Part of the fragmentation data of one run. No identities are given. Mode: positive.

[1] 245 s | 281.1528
#mz	Rel. Int.
107.0494	0.22
107.0858	0.07
117.0700	0.13
121.1013	0.09
123.0443	0.11
133.0647	0.32
133.1012	0.08
147.0801	0.12
187.1113	0.07
197.0594	0.22
199.0756	0.15
211.0750	1.00
213.0909	0.13
225.0908	0.33
239.1063	0.15
263.1679	0.09
263.2000	0.13
281.1503	0.33

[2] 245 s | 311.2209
#mz	Rel. Int.
107.0858	0.28
109.1015	0.39
121.1012	0.19
125.0961	0.45
133.1012	0.23
135.1169	0.18
139.1115	0.34
149.0958	0.21
151.1116	0.28
155.1064	0.24
159.1167	0.19
163.1115	0.56
177.1272	0.24
179.1067	0.19
195.1383	0.22
223.1321	0.18
275.2000	0.68
293.2105	1.00

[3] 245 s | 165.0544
#mz	Rel. Int.
116.9664	0.02
118.9632	0.03
119.0857	0.02
121.0285	0.46
141.9782	0.21
165.0545	1.00

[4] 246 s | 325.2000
#mz	Rel. Int.
107.0858	0.43
109.0653	0.36
109.1012	0.40
119.0857	0.36
123.0804	0.44
125.0961	0.36
135.0803	0.39
137.0959	0.36
149.0960	0.36
153.0907	0.39
163.1114	0.57
179.1064	0.54
195.1011	0.35
261.1848	0.56
271.1691	0.36
289.1797	1.00
307.1892	0.83
325.1991	0.75

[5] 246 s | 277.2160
#mz	Rel. Int.
105.0700	0.25
107.0857	0.47
109.1015	0.30
119.0859	0.26
121.1012	0.48
133.1011	0.38
135.1167	0.75
145.1008	0.17
147.1169	0.22
149.1322	0.44
161.0961	0.21
161.1324	0.17
185.1324	0.17
195.1165	0.19
213.1269	0.25
259.1703	0.25
259.2050	0.25
277.2153	1.00

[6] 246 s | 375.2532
#mz	Rel. Int.
107.0857	0.17
109.1016	0.13
121.1012	0.17
123.0807	0.13
125.0961	0.18
135.1163	0.06
145.1011	0.06
149.0959	0.15
161.0961	0.06
163.0749	0.17
163.1116	0.12
175.1114	0.06
207.1386	0.06
253.0549	0.07
297.2200	0.12
339.2320	0.20
357.2421	0.22
375.2534	1.00

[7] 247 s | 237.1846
#mz	Rel. Int.
105.0702	0.13
107.0859	0.20
109.0651	0.26
109.1014	0.17
119.0858	0.09
121.1013	0.12
123.1168	0.14
125.0961	0.15
127.1118	0.76
133.1011	0.42
143.1064	0.10
145.1012	0.29
151.1116	1.00
155.1066	0.20
159.1166	0.08
201.1638	0.08
219.1746	0.08
237.1856	0.10

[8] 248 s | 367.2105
#mz	Rel. Int.
105.0703	0.11
107.0492	0.09
107.0858	0.20
109.1014	0.12
119.0861	0.10
121.1013	0.14
125.0962	0.18
133.1013	0.13
137.0958	0.12
145.1012	0.09
147.1170	0.10
149.0960	0.17
163.1115	0.15
175.1111	0.09
177.1266	0.09
275.2005	0.40
349.2003	0.14
367.2081	1.00

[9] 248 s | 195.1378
#mz	Rel. Int.
101.0601	0.22
105.0700	0.20
107.0857	0.69
109.0651	0.18
117.0701	0.18
121.0649	0.16
121.1013	0.40
131.0854	0.32
133.1010	0.60
135.0802	0.37
135.1168	0.79
149.1324	0.51
151.1117	0.30
159.1167	0.63
177.0912	0.29
177.1273	0.55
177.1633	0.46
195.1375	1.00

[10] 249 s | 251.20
#mz	Rel. Int.
105.0339	0.23
107.0858	0.44
109.1014	0.79
111.0806	0.25
119.0857	0.32
121.1011	0.58
123.1168	0.34
125.0962	0.27
133.1011	0.45
135.1168	0.60
145.1007	0.28
147.1168	0.53
149.1323	0.24
175.1479	0.29
193.1587	0.35
215.1786	0.34
233.1899	0.46
251.2009	1.00

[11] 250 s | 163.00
#mz	Rel. Int.
105.0338	0.14
116.9663	0.28
139.9820	1.00

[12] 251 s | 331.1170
#mz	Rel. Int.
105.0338	0.15
121.0285	0.28
149.0596	0.88
165.0545	1.00

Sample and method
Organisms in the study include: Homo sapiens, Felis catus
MS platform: qExactive
This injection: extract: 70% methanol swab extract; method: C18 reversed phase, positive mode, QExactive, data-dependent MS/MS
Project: Fermentation Festival Samples GNPS
Tags: Fermentation
